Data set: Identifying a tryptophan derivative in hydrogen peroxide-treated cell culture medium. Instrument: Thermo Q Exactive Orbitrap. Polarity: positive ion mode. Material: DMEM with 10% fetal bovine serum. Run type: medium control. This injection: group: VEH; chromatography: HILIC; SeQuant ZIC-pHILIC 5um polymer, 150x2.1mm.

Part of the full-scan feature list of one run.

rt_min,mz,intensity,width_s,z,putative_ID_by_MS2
11.19,151.0896,2.0e7,14,-,
11.19,148.0732,1.8e7,14,1,
11.19,176.0927,1.2e7,15,1,
11.19,134.0632,9.7e6,14,-,
11.19,131.0468,7.4e6,14,1,
11.19,147.0762,5.4e6,14,1,C5H10N2O3 [M+H]+
11.19,105.0846,5.0e6,14,-,
11.19,153.0896,3.0e6,14,-,
11.19,150.0863,1.8e6,14,-,
11.19,303.1779,1.7e6,11,-,
11.19,87.0550,1.5e6,15,-,
11.19,85.0419,1.2e6,15,-,
11.19,363.1794,4.6e5,15,-,
11.21,130.0498,4.0e6,17,-,
11.24,126.0218,1.7e7,11,1,
11.24,151.9905,1.0e6,11,-,
11.24,134.9808,5.4e5,7,-,
11.24,167.0481,3.7e5,13,-,
11.27,136.0634,7.2e5,21,-,
11.27,152.1957,7.1e5,11,-,
11.27,158.1535,5.1e5,33,-,
11.27,135.1525,4.1e5,11,-,
11.29,135.0943,1.3e6,8,-,
11.32,148.0601,9.4e6,11,-,
11.32,133.0598,4.2e6,12,-,
11.32,154.0738,3.8e6,11,-,
11.32,106.0686,3.1e6,15,-,
11.32,86.0516,2.4e6,13,-,
11.32,153.1105,1.1e6,13,-,
11.32,132.0564,7.9e5,13,-,
11.32,152.0598,7.9e5,6,-,
11.32,131.0531,7.5e5,13,-,
11.32,85.0483,6.7e5,15,-,
11.32,155.0810,5.9e5,13,-,
11.35,153.0767,9.7e7,13,-,
11.35,151.0702,2.6e7,11,1,
11.35,149.0635,6.2e6,11,-,
11.35,150.0669,6.0e6,11,-,
11.35,184.2078,1.8e6,9,-,
11.35,149.0573,1.0e6,13,-,
11.35,98.9845,1.0e6,7,-,
11.35,104.0619,7.4e5,13,-,
11.35,84.0449,6.4e5,18,-,
11.35,89.0553,4.5e5,13,-,
11.38,153.1116,1.1e6,9,-,
11.38,183.9809,5.4e5,21,-,
11.41,184.0270,1.3e7,16,1,
11.41,184.1174,9.8e6,9,1,
11.41,183.9363,2.0e6,9,-,
11.41,153.0420,9.2e5,7,-,
11.41,185.0296,6.2e5,7,-,
11.41,184.3741,5.1e5,12,-,
11.41,358.1238,3.8e5,10,-,
11.44,184.0726,1.2e9,20,1,
11.44,124.9998,4.6e6,18,-,
11.44,90.0554,3.2e6,14,-,
11.44,86.0969,3.2e6,12,1,
11.44,185.0701,3.0e6,17,-,
11.44,367.0092,6.3e5,11,-,
11.44,263.0531,4.9e5,31,-,
11.44,183.7706,4.7e5,13,3,
11.44,166.0262,4.5e5,20,-,
11.46,367.1379,8.6e7,15,1,
11.46,104.1073,7.8e5,17,-,
11.46,183.9833,3.8e5,9,-,
11.49,98.9845,1.4e6,17,-,
11.49,263.0493,5.1e5,36,-,
11.49,184.0444,3.9e5,17,-,
11.49,140.0104,3.6e5,30,-,
11.51,427.1048,3.8e6,22,1,
11.51,550.2037,3.6e6,10,1,
11.51,183.9821,6.9e5,16,-,
11.51,185.1216,6.2e5,14,1,
11.51,367.2644,5.8e5,17,-,
11.51,183.8901,3.6e5,10,-,
11.53,104.0708,5.6e6,13,1,
11.53,389.1199,1.5e6,16,1,
11.53,87.0445,7.9e5,13,-,
11.53,118.0863,7.4e5,11,-,
11.53,378.1225,5.4e5,16,-,
11.53,572.1853,4.4e5,10,-,
11.56,183.9362,1.2e6,10,-,
11.56,86.0605,8.0e5,13,-,
11.56,184.1639,5.3e5,10,-,
11.56,108.0843,4.1e5,14,-,
11.58,367.0124,4.2e5,15,-,
11.60,262.0497,1.2e7,39,-,
11.60,206.0546,4.2e6,30,1,
11.60,123.0403,6.9e5,6,-,
11.60,184.2100,4.7e5,14,-,
11.65,183.9377,6.9e5,17,1,
11.68,138.0580,3.0e6,11,-,
11.68,139.0550,1.4e6,11,-,
11.68,136.0514,7.8e5,10,-,
11.68,134.0446,5.2e5,12,-,
11.69,395.1599,1.1e6,21,1,
11.69,118.0377,4.2e5,6,-,
11.72,173.0206,1.3e6,11,-,
11.72,399.1279,7.6e5,11,1,
11.74,76.0398,1.5e7,11,1,
11.74,216.0625,4.3e6,11,1,
11.74,238.0441,4.2e5,11,-,
11.76,301.1260,2.4e6,11,1,
11.76,79.0436,6.2e5,11,-,
11.79,119.0644,3.0e6,11,1,
11.79,118.0376,1.2e6,7,1,
11.79,329.1477,9.2e5,13,1,
11.79,118.0839,8.1e5,15,-,
11.79,101.0349,4.6e5,11,-,
11.81,118.0611,9.2e7,13,1,C3H8N3O2+
11.81,119.0581,1.2e6,11,-,
11.84,106.0501,2.1e7,14,1,C3H7NO3 [M+H]+
11.84,118.0380,1.1e6,12,1,
11.84,118.0848,9.6e5,10,-,
11.86,88.0398,1.1e6,14,-,C3H6NO2+
11.88,110.0572,2.2e6,12,-,
11.88,83.0609,1.3e6,37,-,
11.88,275.0515,7.3e5,11,1,
11.88,255.1457,4.5e5,14,-,
11.90,212.0425,4.6e6,9,1,
11.90,611.0976,3.9e5,12,1,
11.97,184.1193,7.7e5,10,-,
11.97,118.0792,5.5e5,55,-,
11.99,156.0764,6.5e6,65,-,histidine; C6H9N3O2 [M+H]+
11.99,165.0876,5.3e6,62,-,
11.99,110.0715,8.4e5,71,-,
12.04,399.1434,1.7e6,23,1,C15H23N6O5S+
12.07,365.1043,3.9e5,14,1,
12.13,192.0320,2.8e6,18,1,
12.13,196.0392,1.7e6,18,1,
12.16,146.0268,4.3e5,17,-,
12.64,335.0728,2.8e6,12,1,C9H20O11P+
12.64,357.0546,5.5e5,12,1,
12.71,106.0866,1.3e6,25,1,
13.10,144.9819,2.6e6,768,-,
13.10,587.0979,4.4e5,12,1,
13.12,234.0765,1.8e6,22,1,
13.12,146.9800,1.2e6,756,-,
13.12,244.0785,8.8e5,16,-,
13.12,198.0968,3.9e5,12,1,
13.15,203.0521,5.6e6,16,1,
13.40,164.0665,1.0e6,721,-,
13.45,432.1109,5.7e5,12,1,
13.48,436.1180,3.7e5,13,1,
13.94,242.6412,3.6e5,17,2,
14.08,312.0987,9.9e6,14,-,
14.08,623.1912,6.7e6,14,1,
14.08,311.0957,5.5e6,14,2,
14.08,621.1849,3.7e6,14,1,
14.08,309.5908,2.4e6,14,-,
14.08,310.0925,2.3e6,13,-,
14.08,310.5940,1.8e6,14,-,
14.08,618.1751,1.7e6,14,-,
14.08,619.1784,1.5e6,13,-,
14.08,307.5811,1.2e6,13,1,
14.08,312.6004,1.1e6,13,1,
14.08,620.1819,1.1e6,13,-,
14.08,614.1553,8.7e5,13,-,
14.08,313.0967,6.4e5,16,1,
14.08,615.1520,6.2e5,13,1,
14.08,308.5873,5.8e5,13,-,
14.08,309.0891,4.2e5,16,-,
14.08,613.1583,4.0e5,13,-,
14.11,308.0797,8.6e5,14,2,
14.11,307.0826,5.6e5,14,1,
14.18,212.0945,1.4e7,54,1,C7H18NO4S+
14.18,171.1125,8.4e5,149,-,
14.41,262.0498,5.7e5,54,-,
14.54,133.0275,1.0e6,12,-,
14.54,248.0208,5.5e5,11,-,
14.61,104.1263,4.2e5,8,-,
14.68,104.0879,5.2e5,5,1,
14.72,104.1072,3.7e7,23,1,
14.78,104.1263,5.0e5,5,1,
14.78,104.0714,4.0e5,8,1,
14.94,156.0765,6.1e5,98,-,
15.01,165.0877,4.3e5,74,-,
15.06,104.0709,6.4e5,299,-,
15.06,114.0915,3.7e5,765,-,
15.43,311.0913,3.7e5,12,1,
15.91,90.0918,4.5e5,35,1,
16.45,234.0765,6.6e5,292,-,
17.35,116.0707,2.2e6,29,1,
17.37,133.0970,2.8e6,29,1,
17.37,115.0868,5.1e5,28,1,
17.88,161.1281,2.4e6,26,-,
17.90,144.1017,5.2e5,25,1,
18.09,246.1805,6.1e5,22,1,
18.20,100.1124,5.3e5,56,1,
18.62,141.0507,5.5e5,562,1,
18.94,147.1124,1.5e7,25,1,
18.94,130.0861,5.1e6,25,1,
18.94,169.0943,6.8e5,22,1,
18.94,358.1993,4.3e5,19,1,
19.01,155.1266,3.8e6,23,-,
19.01,84.0813,1.3e6,25,1,
19.01,137.1032,1.0e6,23,-,
19.01,90.0950,4.7e5,22,-,
19.97,175.1185,3.1e7,35,1,C6H15N4O2+
19.97,176.1157,3.7e5,32,1,
